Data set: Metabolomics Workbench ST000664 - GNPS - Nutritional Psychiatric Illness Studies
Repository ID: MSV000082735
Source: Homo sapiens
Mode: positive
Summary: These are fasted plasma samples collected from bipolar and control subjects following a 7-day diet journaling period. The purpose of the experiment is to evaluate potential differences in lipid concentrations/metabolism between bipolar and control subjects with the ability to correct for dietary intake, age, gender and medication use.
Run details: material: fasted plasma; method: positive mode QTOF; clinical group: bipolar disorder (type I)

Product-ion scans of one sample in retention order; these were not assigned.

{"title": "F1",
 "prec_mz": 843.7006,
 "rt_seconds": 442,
 "mz": [184.073, 785.647, 843.698],
 "intensity": [207, 1000, 161]}

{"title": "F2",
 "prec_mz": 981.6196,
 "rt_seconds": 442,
 "mz": [184.072, 785.641, 786.591, 786.620, 786.651, 787.597, 787.648, 981.634],
 "intensity": [162, 40, 125, 60, 141, 1000, 576, 175]}

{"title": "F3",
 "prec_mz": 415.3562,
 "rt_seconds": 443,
 "mz": [135.080, 151.076, 165.087, 173.101, 177.092, 191.111, 205.123, 219.140, 227.178, 415.360],
 "intensity": [41, 628, 72, 47, 264, 252, 214, 64, 38, 1000]}

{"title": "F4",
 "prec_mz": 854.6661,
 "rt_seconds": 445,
 "mz": [184.074, 796.616, 854.663],
 "intensity": [128, 1000, 136]}

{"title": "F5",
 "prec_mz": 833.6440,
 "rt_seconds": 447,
 "mz": [184.073, 650.579, 774.569, 775.609, 833.644],
 "intensity": [13, 161, 254, 51, 1000]}

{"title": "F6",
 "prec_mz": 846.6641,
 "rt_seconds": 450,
 "mz": [184.074, 788.611, 846.661],
 "intensity": [112, 1000, 153]}

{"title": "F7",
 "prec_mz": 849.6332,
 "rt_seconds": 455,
 "mz": [184.073, 185.076, 790.621, 791.618],
 "intensity": [644, 99, 158, 1000]}

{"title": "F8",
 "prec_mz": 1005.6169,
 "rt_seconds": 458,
 "mz": [184.074, 752.507, 810.597, 811.600, 811.657, 1005.625],
 "intensity": [148, 55, 195, 1000, 981, 304]}

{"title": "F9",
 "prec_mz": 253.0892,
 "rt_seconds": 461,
 "mz": [59.064, 116.969, 134.979, 195.037, 253.090],
 "intensity": [450, 656, 58, 1000, 111]}

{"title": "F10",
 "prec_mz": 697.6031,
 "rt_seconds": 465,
 "mz": [59.064, 582.532, 582.579, 615.478, 615.490, 615.503, 697.596],
 "intensity": [72, 239, 62, 72, 32, 48, 1000]}

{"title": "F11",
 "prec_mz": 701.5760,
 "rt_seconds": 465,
 "mz": [59.063, 184.075, 701.571],
 "intensity": [440, 31, 1000]}

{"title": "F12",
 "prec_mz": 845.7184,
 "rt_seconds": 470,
 "mz": [184.074, 787.661, 845.715],
 "intensity": [199, 1000, 142]}

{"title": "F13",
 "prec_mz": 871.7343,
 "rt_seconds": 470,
 "mz": [184.074, 813.677, 871.732],
 "intensity": [174, 1000, 125]}

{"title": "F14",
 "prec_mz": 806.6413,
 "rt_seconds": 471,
 "mz": [184.073, 604.597, 665.583, 748.618],
 "intensity": [242, 53, 128, 1000]}

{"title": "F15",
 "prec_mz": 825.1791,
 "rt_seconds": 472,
 "mz": [184.074, 652.598, 653.606, 776.586, 777.587, 813.671, 814.633, 814.681, 819.642, 820.138],
 "intensity": [1000, 223, 112, 426, 305, 932, 106, 748, 143, 93]}

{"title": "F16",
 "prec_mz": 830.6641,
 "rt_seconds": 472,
 "mz": [184.073, 772.615, 830.666],
 "intensity": [160, 1000, 490]}

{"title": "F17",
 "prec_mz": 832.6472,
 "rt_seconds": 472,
 "mz": [184.073, 774.631, 832.657],
 "intensity": [135, 1000, 476]}

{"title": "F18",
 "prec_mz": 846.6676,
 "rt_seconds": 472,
 "mz": [184.074, 787.665, 788.662],
 "intensity": [198, 66, 1000]}

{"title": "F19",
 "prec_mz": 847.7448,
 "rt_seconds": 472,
 "mz": [184.074, 788.615, 788.668, 789.665],
 "intensity": [148, 44, 107, 1000]}

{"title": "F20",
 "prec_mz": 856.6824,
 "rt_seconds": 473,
 "mz": [184.074, 798.632],
 "intensity": [118, 1000]}

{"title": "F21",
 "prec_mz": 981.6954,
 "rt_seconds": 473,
 "mz": [184.073, 787.665, 981.686],
 "intensity": [134, 1000, 225]}

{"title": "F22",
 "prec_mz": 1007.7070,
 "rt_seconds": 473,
 "mz": [184.073, 813.681, 1007.704],
 "intensity": [130, 1000, 229]}

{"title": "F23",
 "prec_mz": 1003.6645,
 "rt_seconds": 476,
 "mz": [750.574, 809.646, 1003.674],
 "intensity": [129, 1000, 200]}

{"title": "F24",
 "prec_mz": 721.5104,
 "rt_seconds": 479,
 "mz": [59.062, 153.063, 184.071, 185.082, 552.514, 580.534, 721.501],
 "intensity": [54, 7, 51, 16, 18, 177, 1000]}

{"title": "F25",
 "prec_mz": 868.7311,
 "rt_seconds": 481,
 "mz": [184.073, 810.596, 868.725],
 "intensity": [165, 1000, 253]}

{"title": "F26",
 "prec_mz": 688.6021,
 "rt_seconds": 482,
 "mz": [313.273, 339.289, 341.305, 387.309, 389.307, 415.342, 579.528, 653.566, 671.563, 688.600],
 "intensity": [106, 66, 96, 59, 55, 68, 66, 1000, 139, 345]}

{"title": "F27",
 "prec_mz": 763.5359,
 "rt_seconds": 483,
 "mz": [116.968, 184.074, 185.077, 195.037],
 "intensity": [77, 290, 52, 1000]}

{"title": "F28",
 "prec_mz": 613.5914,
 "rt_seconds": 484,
 "mz": [313.274, 314.277, 339.289, 340.293, 578.520, 596.531],
 "intensity": [336, 346, 308, 393, 1000, 88]}

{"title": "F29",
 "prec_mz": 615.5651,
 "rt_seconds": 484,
 "mz": [313.271, 314.278, 315.281, 316.283, 339.291, 340.293, 341.297, 342.298, 580.527, 615.563],
 "intensity": [116, 157, 202, 95, 81, 172, 197, 110, 1000, 407]}

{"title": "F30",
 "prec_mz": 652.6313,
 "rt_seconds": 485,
 "mz": [59.063, 337.272, 355.320, 381.303, 407.306, 594.583, 617.531, 617.552, 634.615, 652.631],
 "intensity": [158, 43, 60, 38, 43, 30, 44, 34, 75, 1000]}

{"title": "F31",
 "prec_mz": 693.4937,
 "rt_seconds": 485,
 "mz": [59.063, 295.194, 321.207, 321.221, 339.216, 377.237, 395.245, 576.564, 633.473, 693.498],
 "intensity": [41, 128, 234, 125, 53, 131, 78, 70, 667, 1000]}

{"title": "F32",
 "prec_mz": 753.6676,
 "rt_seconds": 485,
 "mz": [59.063, 321.213, 377.240, 395.245, 591.501, 633.474, 634.469, 693.493, 723.571, 753.665],
 "intensity": [74, 63, 30, 16, 17, 157, 21, 264, 13, 1000]}

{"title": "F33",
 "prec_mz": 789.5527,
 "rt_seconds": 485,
 "mz": [184.073, 185.077, 195.036, 789.556],
 "intensity": [1000, 89, 482, 113]}

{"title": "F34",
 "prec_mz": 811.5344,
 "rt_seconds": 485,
 "mz": [184.073, 217.017, 262.252, 617.510, 628.594, 631.623, 752.524, 752.583, 793.673, 811.542],
 "intensity": [430, 446, 73, 1000, 119, 187, 54, 187, 582, 736]}

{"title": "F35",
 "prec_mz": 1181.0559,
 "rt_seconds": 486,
 "mz": [313.271, 339.287, 551.502, 569.508, 577.518, 586.537, 586.570, 595.525, 612.552, 1181.039],
 "intensity": [245, 150, 745, 90, 863, 126, 48, 131, 1000, 78]}

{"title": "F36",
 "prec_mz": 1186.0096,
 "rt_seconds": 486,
 "mz": [591.493, 617.507, 1186.009],
 "intensity": [426, 1000, 417]}

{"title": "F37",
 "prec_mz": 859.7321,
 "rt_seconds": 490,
 "mz": [184.073, 801.681, 859.730],
 "intensity": [143, 1000, 169]}

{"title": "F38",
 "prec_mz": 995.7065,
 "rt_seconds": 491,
 "mz": [184.073, 801.678, 995.709],
 "intensity": [120, 1000, 233]}

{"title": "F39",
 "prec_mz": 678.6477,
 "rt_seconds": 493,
 "mz": [59.063, 381.299, 407.317, 573.482, 580.521, 580.535, 602.568, 602.594, 661.566, 678.648],
 "intensity": [147, 33, 37, 45, 18, 20, 19, 29, 13, 1000]}

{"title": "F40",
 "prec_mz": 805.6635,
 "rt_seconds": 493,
 "mz": [59.063, 184.074, 185.078, 186.077, 643.528, 746.475, 747.604, 787.611, 787.660, 801.686],
 "intensity": [139, 1000, 294, 273, 316, 114, 207, 139, 423, 460]}

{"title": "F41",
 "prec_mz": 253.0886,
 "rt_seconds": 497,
 "mz": [59.064, 116.969, 134.979, 195.037, 253.089],
 "intensity": [454, 734, 58, 1000, 113]}

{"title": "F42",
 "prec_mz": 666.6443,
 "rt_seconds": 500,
 "mz": [59.063, 264.268, 311.293, 337.274, 369.337, 590.577, 630.602, 631.556, 648.625, 666.639],
 "intensity": [80, 17, 41, 56, 79, 20, 15, 134, 146, 1000]}

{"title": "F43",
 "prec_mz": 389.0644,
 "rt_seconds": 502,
 "mz": [116.968, 195.036, 371.053, 389.065],
 "intensity": [267, 1000, 202, 67]}

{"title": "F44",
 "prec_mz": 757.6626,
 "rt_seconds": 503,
 "mz": [59.063, 184.075, 185.078, 282.274, 331.287, 427.268, 442.315, 722.491, 740.535, 757.663],
 "intensity": [94, 100, 7, 22, 14, 8, 11, 7, 23, 1000]}

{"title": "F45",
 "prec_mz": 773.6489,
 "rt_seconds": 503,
 "mz": [184.073, 264.269, 614.620, 632.631, 712.599, 755.617, 755.642, 773.644],
 "intensity": [131, 37, 166, 503, 21, 31, 52, 1000]}

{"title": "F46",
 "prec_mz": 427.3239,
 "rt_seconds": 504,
 "mz": [162.948, 180.957, 222.020, 240.023, 264.267, 286.685, 406.334, 418.320, 418.820, 427.329],
 "intensity": [159, 27, 41, 34, 95, 23, 20, 321, 63, 1000]}

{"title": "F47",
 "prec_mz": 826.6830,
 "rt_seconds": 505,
 "mz": [184.074, 654.613, 778.609, 815.698, 816.674],
 "intensity": [431, 141, 295, 1000, 40]}

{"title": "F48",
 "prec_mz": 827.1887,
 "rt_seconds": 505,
 "mz": [184.074, 654.622, 655.618, 778.607, 779.608, 815.696, 816.701, 827.183],
 "intensity": [520, 184, 132, 383, 270, 1000, 744, 416]}

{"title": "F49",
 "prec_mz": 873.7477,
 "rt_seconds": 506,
 "mz": [184.074, 815.697, 873.749],
 "intensity": [165, 1000, 146]}

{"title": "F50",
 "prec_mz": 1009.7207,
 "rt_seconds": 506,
 "mz": [184.073, 815.696, 1009.725],
 "intensity": [137, 1000, 190]}

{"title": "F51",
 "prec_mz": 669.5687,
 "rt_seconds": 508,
 "mz": [59.063, 73.079, 195.032, 387.303, 651.635, 651.659, 669.571],
 "intensity": [284, 57, 166, 36, 47, 117, 1000]}

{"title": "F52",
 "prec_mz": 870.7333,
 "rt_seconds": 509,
 "mz": [184.074, 632.620, 676.635, 794.652, 794.675, 794.709, 812.612, 812.680, 852.734, 870.743],
 "intensity": [221, 66, 60, 58, 89, 61, 1000, 101, 54, 994]}

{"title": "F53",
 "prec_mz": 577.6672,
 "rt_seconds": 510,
 "mz": [195.036],
 "intensity": [1000]}

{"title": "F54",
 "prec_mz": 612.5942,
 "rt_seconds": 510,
 "mz": [264.269, 313.274, 339.290, 577.518, 579.526, 594.605, 595.520, 595.551],
 "intensity": [108, 469, 479, 1000, 79, 96, 81, 89]}

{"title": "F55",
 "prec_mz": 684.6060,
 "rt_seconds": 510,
 "mz": [59.065, 70.069, 88.077, 282.280, 334.297, 341.310, 648.602, 648.623, 666.636, 666.678],
 "intensity": [77, 74, 1000, 176, 125, 76, 163, 286, 808, 71]}

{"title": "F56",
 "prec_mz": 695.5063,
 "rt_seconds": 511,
 "mz": [295.195, 313.205, 323.225, 341.235, 379.254, 579.460, 580.535, 635.489, 678.512, 695.508],
 "intensity": [121, 43, 164, 28, 24, 26, 208, 404, 18, 1000]}

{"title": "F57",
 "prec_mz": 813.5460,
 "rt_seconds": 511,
 "mz": [184.074, 217.018, 264.269, 619.526, 633.633, 795.684, 813.548],
 "intensity": [599, 640, 47, 1000, 109, 253, 467]}

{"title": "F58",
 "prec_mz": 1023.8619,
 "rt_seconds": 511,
 "mz": [184.074, 725.591, 726.089, 829.705, 878.682, 878.701, 1023.853],
 "intensity": [138, 793, 86, 1000, 66, 42, 337]}

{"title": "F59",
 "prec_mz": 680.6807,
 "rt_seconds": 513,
 "mz": [59.064, 381.300, 383.316, 407.317, 409.331, 551.328, 575.502, 604.605, 607.389, 663.454],
 "intensity": [400, 128, 752, 977, 210, 85, 1000, 113, 130, 362]}

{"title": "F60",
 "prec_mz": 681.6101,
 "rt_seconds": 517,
 "mz": [59.064, 383.313, 384.319, 407.316, 408.318, 575.500, 576.504, 664.458, 681.607],
 "intensity": [309, 38, 46, 51, 77, 13, 106, 33, 1000]}

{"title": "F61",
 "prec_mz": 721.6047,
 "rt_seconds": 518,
 "mz": [59.063, 321.210, 323.223, 339.222, 377.234, 580.534, 604.592, 661.502, 719.273, 721.598],
 "intensity": [126, 65, 11, 12, 15, 26, 24, 117, 8, 1000]}

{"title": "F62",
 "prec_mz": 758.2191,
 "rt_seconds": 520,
 "mz": [184.073, 221.084, 281.050, 299.062, 341.016, 355.070, 415.036, 429.084, 503.104, 758.215],
 "intensity": [116, 37, 167, 27, 81, 56, 56, 82, 118, 1000]}

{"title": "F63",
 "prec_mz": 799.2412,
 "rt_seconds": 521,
 "mz": [59.063, 217.018, 411.044, 587.053, 605.073, 799.244],
 "intensity": [40, 567, 1000, 67, 335, 435]}

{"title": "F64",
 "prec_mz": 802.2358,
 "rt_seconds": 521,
 "mz": [59.063, 184.072, 185.075, 267.267, 341.301, 413.045, 740.498, 767.546, 802.238],
 "intensity": [77, 778, 56, 32, 60, 45, 39, 37, 1000]}

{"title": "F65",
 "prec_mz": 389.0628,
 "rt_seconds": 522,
 "mz": [116.969, 134.979, 195.036, 371.054, 389.065],
 "intensity": [298, 46, 1000, 185, 55]}

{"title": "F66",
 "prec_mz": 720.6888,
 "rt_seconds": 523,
 "mz": [59.063, 184.074, 296.296, 369.348, 579.532, 635.543, 644.612, 644.639, 662.636, 720.694],
 "intensity": [92, 44, 10, 13, 180, 56, 11, 26, 9, 1000]}

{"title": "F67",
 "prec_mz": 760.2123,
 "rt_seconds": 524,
 "mz": [184.074, 281.054, 283.054, 371.054, 372.058, 430.078, 505.100, 565.087, 566.083, 760.215],
 "intensity": [641, 129, 44, 186, 128, 56, 96, 51, 85, 1000]}

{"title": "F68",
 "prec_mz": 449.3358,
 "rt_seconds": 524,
 "mz": [59.064, 116.966, 117.972, 195.035, 197.052, 253.092, 254.995, 255.088, 262.835, 391.069],
 "intensity": [1000, 74, 112, 371, 217, 82, 82, 192, 111, 102]}

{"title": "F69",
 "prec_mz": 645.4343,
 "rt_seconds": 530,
 "mz": [341.305, 342.308, 343.311, 344.315, 607.562, 608.562, 609.567, 610.574, 645.440],
 "intensity": [222, 417, 452, 228, 78, 47, 109, 1000, 522]}

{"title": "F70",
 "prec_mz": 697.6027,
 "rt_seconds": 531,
 "mz": [59.063, 293.209, 294.208, 311.216, 312.225, 369.352, 370.354, 582.542, 680.558, 697.603],
 "intensity": [181, 42, 30, 25, 39, 199, 268, 38, 114, 1000]}

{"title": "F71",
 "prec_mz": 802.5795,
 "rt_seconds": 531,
 "mz": [184.073, 267.268, 341.303, 359.315, 427.249, 483.384, 571.469, 573.483, 785.552, 802.582],
 "intensity": [293, 104, 523, 730, 1000, 220, 43, 50, 154, 191]}

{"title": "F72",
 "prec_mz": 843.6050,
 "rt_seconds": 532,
 "mz": [59.064, 184.073, 217.017, 218.020, 647.545, 648.554, 649.559, 723.538, 785.594, 843.598],
 "intensity": [47, 400, 251, 83, 25, 111, 357, 63, 43, 1000]}

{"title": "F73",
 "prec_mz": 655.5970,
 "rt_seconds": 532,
 "mz": [59.064, 195.030, 341.298, 341.315, 342.324, 620.551, 620.580, 637.619, 638.331, 655.591],
 "intensity": [235, 132, 116, 116, 78, 287, 928, 53, 741, 1000]}

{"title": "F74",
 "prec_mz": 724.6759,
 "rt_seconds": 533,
 "mz": [59.063, 83.087, 100.114, 323.225, 324.229, 341.233, 342.242, 663.522, 664.522, 724.676],
 "intensity": [26, 21, 328, 136, 72, 22, 22, 15, 327, 1000]}

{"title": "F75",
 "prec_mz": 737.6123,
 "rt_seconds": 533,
 "mz": [59.063, 178.995, 428.355, 431.291, 579.521, 632.626, 702.575, 720.574, 720.603, 737.605],
 "intensity": [60, 22, 26, 21, 22, 19, 137, 101, 29, 1000]}

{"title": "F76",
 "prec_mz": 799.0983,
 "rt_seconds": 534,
 "mz": [217.018, 411.046, 587.057, 605.075, 799.092],
 "intensity": [593, 1000, 69, 277, 108]}

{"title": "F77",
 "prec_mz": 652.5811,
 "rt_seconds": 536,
 "mz": [264.268, 265.271, 266.275, 616.625, 634.637],
 "intensity": [202, 224, 76, 102, 1000]}

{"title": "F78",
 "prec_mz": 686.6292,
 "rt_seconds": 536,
 "mz": [59.063, 60.065, 267.267, 341.304, 385.310, 581.516, 607.559, 608.566, 651.568, 686.631],
 "intensity": [181, 32, 31, 35, 66, 45, 158, 162, 102, 1000]}

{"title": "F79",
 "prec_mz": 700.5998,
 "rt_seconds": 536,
 "mz": [325.312, 341.303, 399.347, 607.561, 609.570, 665.604, 683.614],
 "intensity": [157, 219, 62, 1000, 56, 322, 59]}

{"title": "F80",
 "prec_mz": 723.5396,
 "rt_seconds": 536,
 "mz": [59.064, 323.225, 341.234, 379.251, 397.257, 663.517, 706.499, 723.542],
 "intensity": [20, 258, 56, 39, 21, 416, 20, 1000]}

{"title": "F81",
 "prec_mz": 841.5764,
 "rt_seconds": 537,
 "mz": [217.018, 647.553, 841.582],
 "intensity": [570, 1000, 774]}

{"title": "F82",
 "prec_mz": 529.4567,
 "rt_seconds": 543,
 "mz": [161.095, 195.036, 203.109, 219.173, 259.171, 335.125, 335.214, 469.061, 487.449, 529.459],
 "intensity": [115, 65, 70, 83, 59, 166, 79, 102, 90, 1000]}

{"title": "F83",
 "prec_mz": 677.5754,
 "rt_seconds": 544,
 "mz": [59.063, 262.251, 263.256, 264.271, 265.273, 290.286, 291.284, 579.528, 641.637, 659.650],
 "intensity": [136, 128, 106, 42, 45, 70, 59, 245, 127, 1000]}

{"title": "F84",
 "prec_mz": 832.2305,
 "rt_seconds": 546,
 "mz": [184.073, 221.083, 281.052, 341.018, 355.069, 415.036, 429.085, 503.105, 577.127, 832.235],
 "intensity": [38, 31, 66, 35, 244, 30, 28, 46, 19, 1000]}

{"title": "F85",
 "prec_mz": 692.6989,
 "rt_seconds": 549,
 "mz": [59.063, 370.358, 577.519, 632.585, 634.635, 634.655, 657.633, 674.637, 675.676, 692.695],
 "intensity": [132, 10, 20, 12, 14, 17, 12, 17, 10, 1000]}

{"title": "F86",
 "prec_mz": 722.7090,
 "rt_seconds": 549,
 "mz": [59.063, 425.358, 449.360, 575.507, 607.569, 646.645, 664.664, 704.690, 705.484, 722.708],
 "intensity": [116, 12, 17, 12, 11, 43, 10, 25, 20, 1000]}

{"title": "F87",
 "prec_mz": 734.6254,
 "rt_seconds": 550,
 "mz": [437.361, 461.359, 463.377, 523.468, 549.480, 575.498, 734.621],
 "intensity": [163, 211, 46, 46, 61, 774, 1000]}

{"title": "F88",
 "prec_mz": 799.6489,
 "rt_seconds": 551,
 "mz": [59.064, 184.074, 217.017, 411.041, 412.050, 598.496, 605.056, 606.088, 781.724, 799.657],
 "intensity": [23, 102, 99, 169, 30, 31, 30, 22, 33, 1000]}

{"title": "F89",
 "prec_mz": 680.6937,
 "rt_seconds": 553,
 "mz": [59.063, 367.328, 369.348, 495.266, 551.313, 551.329, 607.388, 662.674, 663.451, 680.696],
 "intensity": [145, 100, 114, 223, 103, 133, 290, 84, 1000, 705]}

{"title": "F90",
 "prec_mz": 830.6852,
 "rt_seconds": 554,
 "mz": [184.073, 519.438, 521.455, 571.465, 573.483, 599.500, 601.514, 813.639, 813.661, 830.692],
 "intensity": [118, 42, 64, 40, 37, 188, 41, 12, 36, 1000]}

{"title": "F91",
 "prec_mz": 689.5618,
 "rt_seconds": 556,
 "mz": [184.072, 360.347, 411.345, 579.541, 629.549, 640.622, 689.564],
 "intensity": [9, 90, 13, 9, 8, 177, 1000]}

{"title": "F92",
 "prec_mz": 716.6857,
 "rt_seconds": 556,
 "mz": [59.063, 716.688],
 "intensity": [358, 1000]}

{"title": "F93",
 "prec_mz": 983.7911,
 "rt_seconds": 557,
 "mz": [195.034, 429.372, 430.377, 445.364, 503.433, 789.602, 923.573, 983.792],
 "intensity": [86, 1000, 97, 324, 44, 134, 78, 756]}

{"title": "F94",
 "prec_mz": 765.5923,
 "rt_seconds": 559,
 "mz": [680.618, 703.604, 765.594],
 "intensity": [845, 59, 1000]}

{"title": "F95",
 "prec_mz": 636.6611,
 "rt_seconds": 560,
 "mz": [268.299, 286.308, 368.387, 618.652, 636.658],
 "intensity": [225, 39, 90, 348, 1000]}

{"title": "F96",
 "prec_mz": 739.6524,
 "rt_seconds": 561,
 "mz": [59.063, 439.374, 440.379, 465.380, 466.382, 549.492, 680.617, 681.588, 681.617, 739.647],
 "intensity": [105, 26, 19, 12, 8, 10, 75, 14, 19, 1000]}

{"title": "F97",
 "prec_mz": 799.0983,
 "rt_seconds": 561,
 "mz": [217.017, 393.033, 411.045, 587.055, 605.074, 799.099],
 "intensity": [600, 51, 1000, 52, 287, 145]}

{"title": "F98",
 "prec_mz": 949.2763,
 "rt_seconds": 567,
 "mz": [59.064, 755.612, 809.639, 889.605, 890.797, 913.415, 949.280],
 "intensity": [89, 98, 25, 58, 26, 59, 1000]}

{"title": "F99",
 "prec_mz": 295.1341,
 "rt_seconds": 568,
 "mz": [116.969, 134.978, 195.036, 237.083],
 "intensity": [523, 58, 915, 1000]}

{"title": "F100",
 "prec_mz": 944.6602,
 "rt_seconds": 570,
 "mz": [341.303, 359.316, 471.220, 483.385, 553.299, 569.331, 625.468, 909.613, 927.632, 944.665],
 "intensity": [200, 416, 102, 236, 191, 1000, 94, 63, 198, 436]}

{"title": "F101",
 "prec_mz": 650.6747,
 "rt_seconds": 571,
 "mz": [264.265, 268.299, 282.315, 296.327, 368.385, 382.397, 632.629, 632.663, 633.622, 650.676],
 "intensity": [28, 51, 190, 41, 49, 24, 86, 248, 24, 1000]}

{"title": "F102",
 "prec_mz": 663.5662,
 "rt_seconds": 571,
 "mz": [161.132, 277.216, 295.225, 369.349, 495.257, 551.330, 607.385, 663.558],
 "intensity": [49, 147, 258, 1000, 82, 51, 41, 573]}

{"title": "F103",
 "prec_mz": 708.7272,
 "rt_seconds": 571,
 "mz": [59.063, 161.134, 367.346, 369.353, 370.346, 370.355, 411.370, 673.612, 691.584, 708.722],
 "intensity": [159, 19, 78, 154, 20, 29, 31, 40, 40, 1000]}

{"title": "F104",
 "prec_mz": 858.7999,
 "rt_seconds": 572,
 "mz": [184.073, 547.469, 549.482, 571.468, 573.477, 575.498, 599.499, 601.512, 841.680, 858.805],
 "intensity": [118, 623, 1000, 75, 70, 356, 249, 70, 331, 151]}

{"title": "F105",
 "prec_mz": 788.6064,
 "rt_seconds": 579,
 "mz": [184.073, 489.385, 515.407, 521.448, 549.482, 575.497, 577.519, 603.525, 703.613, 788.608],
 "intensity": [241, 96, 122, 117, 249, 103, 113, 64, 302, 1000]}

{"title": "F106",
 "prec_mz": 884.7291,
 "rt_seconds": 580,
 "mz": [571.464, 573.483, 575.496, 577.516, 597.488, 599.500, 601.516, 625.519, 867.696, 884.720],
 "intensity": [30, 228, 355, 53, 35, 57, 34, 60, 111, 1000]}

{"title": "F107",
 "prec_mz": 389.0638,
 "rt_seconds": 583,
 "mz": [116.968, 134.979, 195.037, 371.055, 389.063],
 "intensity": [306, 40, 1000, 187, 41]}

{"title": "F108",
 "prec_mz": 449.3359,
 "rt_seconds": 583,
 "mz": [59.063, 59.087, 116.965, 195.036, 197.050, 266.998, 387.069, 449.335],
 "intensity": [1000, 67, 54, 191, 70, 61, 98, 896]}

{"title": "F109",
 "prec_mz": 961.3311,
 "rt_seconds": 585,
 "mz": [59.062, 517.339, 601.511, 649.535, 650.498, 651.528, 943.074, 944.741, 944.804, 961.334],
 "intensity": [192, 84, 90, 70, 133, 94, 113, 142, 113, 1000]}

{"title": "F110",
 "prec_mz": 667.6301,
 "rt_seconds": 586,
 "mz": [59.063, 369.343, 369.359, 370.347, 570.448, 607.552, 667.622],
 "intensity": [454, 121, 32, 57, 40, 83, 1000]}

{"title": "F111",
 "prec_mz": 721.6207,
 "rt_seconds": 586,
 "mz": [59.063, 365.311, 422.375, 451.219, 580.523, 580.542, 606.563, 703.622, 703.708, 721.617],
 "intensity": [236, 40, 38, 44, 50, 33, 34, 73, 235, 1000]}

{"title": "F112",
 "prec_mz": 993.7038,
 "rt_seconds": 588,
 "mz": [195.036, 648.498, 671.485, 672.507, 673.505, 848.648, 848.674, 872.675, 976.760, 993.707],
 "intensity": [1000, 246, 110, 73, 55, 51, 62, 52, 99, 689]}

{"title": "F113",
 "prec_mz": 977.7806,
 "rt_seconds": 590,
 "mz": [59.066, 782.544, 783.562, 783.589, 783.642, 892.710, 917.647, 947.680, 947.708, 977.777],
 "intensity": [22, 39, 75, 15, 67, 44, 21, 29, 59, 1000]}

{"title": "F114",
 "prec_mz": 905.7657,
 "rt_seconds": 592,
 "mz": [59.063, 488.226, 559.453, 560.468, 584.469, 828.511, 847.664, 847.707, 897.669, 897.692],
 "intensity": [105, 154, 188, 226, 104, 1000, 369, 143, 154, 238]}

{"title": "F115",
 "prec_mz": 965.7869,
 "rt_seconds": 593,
 "mz": [217.019, 429.370, 430.383, 445.362, 771.636, 877.719, 907.730, 948.788, 965.783],
 "intensity": [105, 930, 54, 177, 731, 44, 60, 49, 1000]}

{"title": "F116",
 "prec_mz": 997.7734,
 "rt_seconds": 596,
 "mz": [195.036, 429.370, 445.362],
 "intensity": [155, 1000, 82]}

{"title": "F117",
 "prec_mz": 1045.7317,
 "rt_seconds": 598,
 "mz": [116.968, 195.036, 850.691, 851.696, 1045.740],
 "intensity": [56, 974, 78, 285, 1000]}

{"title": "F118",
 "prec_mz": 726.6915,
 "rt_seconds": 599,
 "mz": [341.303, 425.396, 691.655, 726.690],
 "intensity": [118, 161, 1000, 136]}
